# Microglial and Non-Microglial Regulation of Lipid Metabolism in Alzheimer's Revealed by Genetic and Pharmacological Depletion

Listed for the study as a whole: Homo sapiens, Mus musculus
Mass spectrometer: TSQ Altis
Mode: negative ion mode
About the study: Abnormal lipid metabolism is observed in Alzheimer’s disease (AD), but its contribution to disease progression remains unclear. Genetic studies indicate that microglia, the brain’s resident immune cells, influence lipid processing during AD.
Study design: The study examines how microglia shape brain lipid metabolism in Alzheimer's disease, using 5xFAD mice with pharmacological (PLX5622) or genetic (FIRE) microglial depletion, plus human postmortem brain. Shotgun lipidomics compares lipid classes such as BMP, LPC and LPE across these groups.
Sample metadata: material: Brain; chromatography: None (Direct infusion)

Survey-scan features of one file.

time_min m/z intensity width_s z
0.05 699.9 1.8e4 3 -
0.05 613.0 1.8e4 5 -
0.05 668.2 1.1e4 5 -
0.07 651.7 1.5e4 4 -
0.07 800.0 1.4e4 4 -
0.09 859.9 2.0e4 11 -
0.09 664.9 1.9e4 4 -
0.09 973.4 1.3e4 8 -
0.11 677.5 2.7e4 6 -
0.11 627.1 2.7e4 4 -
0.11 849.2 2.6e4 6 -
0.11 871.7 1.8e4 4 -
0.11 801.2 1.2e4 4 -
0.12 938.3 4.3e4 5 -
0.12 954.2 3.7e4 4 -
0.13 728.3 1.3e5 4 -
0.13 758.4 8.5e4 3 -
0.13 670.3 7.1e4 4 -
0.13 743.2 5.6e4 6 -
0.13 837.7 5.2e4 13 -
0.13 648.2 5.1e4 5 -
0.13 664.4 4.7e4 5 -
0.13 668.8 4.5e4 5 -
0.13 703.5 4.2e4 2 -
0.13 658.1 4.0e4 6 -
0.13 704.3 3.5e4 2 -
0.13 891.0 3.4e4 6 1
0.13 662.3 3.3e4 4 -
0.13 634.3 3.0e4 5 -
0.13 843.3 3.0e4 6 -
0.13 717.2 3.0e4 5 -
0.13 766.0 2.6e4 5 -
0.15 720.6 6.0e4 6 -
0.15 625.6 3.3e4 7 -
0.15 961.4 3.2e4 12 -
0.15 654.2 1.7e4 8 -
0.16 638.9 4.8e4 8 -
0.16 981.7 3.5e4 9 -
0.16 908.3 3.1e4 14 -
0.17 977.5 4.8e4 7 -
0.17 916.1 4.5e4 8 -
0.17 898.1 4.2e4 6 -
0.17 637.3 4.1e4 10 -
0.17 697.9 4.0e4 7 -
0.17 607.6 3.8e4 6 -
0.17 897.5 3.8e4 20 -
0.17 615.4 3.7e4 6 -
0.17 886.1 3.6e4 10 -
0.17 985.0 3.6e4 5 -
0.19 922.3 6.2e4 5 -
0.19 978.1 6.0e4 8 1
0.19 847.8 5.8e4 26 -
0.19 628.8 5.8e4 7 -
0.19 656.5 5.4e4 13 -
0.19 739.8 5.3e4 6 -
0.19 646.4 5.2e4 6 -
0.19 611.5 4.8e4 14 -
0.19 733.1 4.8e4 11 -
0.19 927.2 4.7e4 5 -
0.19 862.9 4.7e4 6 -
0.19 933.5 4.6e4 16 -
0.19 972.2 3.9e4 9 -
0.19 895.4 3.6e4 31 -
0.19 980.4 3.5e4 8 -
0.19 825.3 3.5e4 8 -
0.19 715.3 3.4e4 9 -
0.19 941.3 3.1e4 8 -
0.19 914.0 2.4e4 5 -
0.19 764.9 2.4e4 6 -
0.20 602.6 7.7e4 22 -
0.20 870.4 7.3e4 4 1
0.20 690.3 7.2e4 6 -
0.20 878.9 7.0e4 4 -
0.20 654.9 6.5e4 6 -
0.20 858.9 6.4e4 2 -
0.20 987.0 6.2e4 12 -
0.20 653.9 5.8e4 5 -
0.20 635.2 5.8e4 17 -
0.20 622.7 5.5e4 6 -
0.20 826.2 5.1e4 6 1
0.20 731.7 5.0e4 6 -
0.20 917.1 5.0e4 7 -
0.20 935.4 4.9e4 6 -
0.20 647.7 4.6e4 15 -
0.20 958.3 4.3e4 8 -
0.20 869.4 3.9e4 6 -
0.20 910.6 3.9e4 19 -
0.20 994.6 3.5e4 13 1
0.20 855.5 3.5e4 9 -
0.20 934.1 3.3e4 17 1
0.20 890.0 3.2e4 8 -
0.21 662.7 7.0e4 10 -
0.21 670.7 6.6e4 18 -
0.21 978.5 6.5e4 6 -
0.21 696.9 5.6e4 5 -
0.21 713.1 5.2e4 6 -
0.21 941.8 5.1e4 5 -
0.21 717.7 4.7e4 4 -
0.21 921.3 4.6e4 11 -
0.21 931.9 4.5e4 10 -
0.21 825.0 4.2e4 6 -
0.21 692.1 4.0e4 13 -
0.21 956.1 4.0e4 12 -
0.21 914.3 3.9e4 17 -
0.21 946.7 3.9e4 11 -
0.21 926.7 3.8e4 5 -
0.21 976.2 3.6e4 15 -
0.21 953.6 3.5e4 10 -
0.21 999.5 2.9e4 12 -
0.21 945.1 2.3e4 9 -
0.23 711.2 9.3e4 5 -
0.23 814.6 9.2e4 7 -
0.23 650.9 7.5e4 15 -
0.23 784.3 7.5e4 6 1
0.23 681.6 7.4e4 7 -
0.23 667.1 7.2e4 5 -
0.23 671.8 6.3e4 10 -
0.23 677.3 6.1e4 6 -
0.23 702.7 5.9e4 7 -
0.23 715.7 5.7e4 7 -
0.23 610.5 5.7e4 11 -
0.23 802.9 5.5e4 10 -
0.23 625.9 5.5e4 8 -
0.23 866.1 5.5e4 8 1
0.23 706.6 5.3e4 15 -
0.23 695.1 5.0e4 6 -
0.23 621.9 4.9e4 20 -
0.23 630.3 4.5e4 6 -
0.23 616.4 4.5e4 10 -
0.23 997.6 4.3e4 4 -
0.24 721.4 1.0e5 8 -
0.24 883.5 9.9e4 22 -
0.24 759.6 8.4e4 18 -
0.24 700.0 7.8e4 12 -
0.24 806.0 7.0e4 6 -
0.24 878.0 6.7e4 6 -
0.24 642.4 6.5e4 13 -
0.24 859.4 6.0e4 9 -
0.24 874.9 5.9e4 7 1
0.24 701.0 5.9e4 10 -
0.24 667.8 5.7e4 21 -
0.24 628.4 5.6e4 5 -
0.24 706.2 5.5e4 6 -
0.24 669.9 5.4e4 7 -
0.24 618.9 5.2e4 5 -
0.24 991.5 4.9e4 5 -
0.24 646.0 4.8e4 9 -
0.24 666.0 4.7e4 5 -
0.24 761.5 4.7e4 4 -
0.24 969.5 4.5e4 26 -
0.24 828.3 4.5e4 5 -
0.24 998.9 4.4e4 3 -
0.24 909.5 4.2e4 18 -
0.24 989.9 3.8e4 8 -
0.24 974.2 3.5e4 3 -
0.24 651.4 3.3e4 6 -
0.24 930.8 3.2e4 10 -
0.24 959.2 3.0e4 6 -
0.24 936.2 2.6e4 7 -
0.25 720.4 1.3e5 15 -
0.25 725.4 7.7e4 7 -
0.25 697.4 6.6e4 4 -
0.25 701.9 6.4e4 8 -
0.25 605.3 6.2e4 14 -
0.25 632.8 6.2e4 15 -
0.25 630.7 6.0e4 6 -
0.25 631.7 5.7e4 7 -
0.25 640.5 5.4e4 12 -
0.25 872.8 5.4e4 6 -
0.25 602.1 5.3e4 14 -
0.25 872.1 5.0e4 4 -
0.25 663.6 4.1e4 5 -
0.27 832.5 1.1e5 9 -
0.27 745.5 9.6e4 17 -
0.27 641.0 8.0e4 14 -
0.27 672.7 6.2e4 36 -
0.27 668.9 6.0e4 22 -
0.27 856.2 5.9e4 5 -
0.27 608.7 5.8e4 15 -
0.27 639.2 5.8e4 11 -
0.27 649.3 5.7e4 8 -
0.27 661.0 5.7e4 25 -
0.27 618.1 4.9e4 6 -
0.27 691.2 4.1e4 10 -
0.27 906.9 3.6e4 10 -
0.27 910.2 3.5e4 11 -
0.27 967.5 3.4e4 9 -
0.27 915.1 2.9e4 11 -
0.27 957.2 2.7e4 11 -
0.28 742.3 1.2e5 4 -
0.28 833.3 1.2e5 7 -
0.28 807.7 1.1e5 6 -
0.28 685.6 9.1e4 6 -
0.28 658.3 8.8e4 12 -
0.28 732.4 7.9e4 16 -
0.28 733.7 7.2e4 12 -
0.28 646.9 7.1e4 7 -
0.28 892.5 7.0e4 9 -
0.28 626.3 6.9e4 8 -
0.28 741.4 6.1e4 22 -
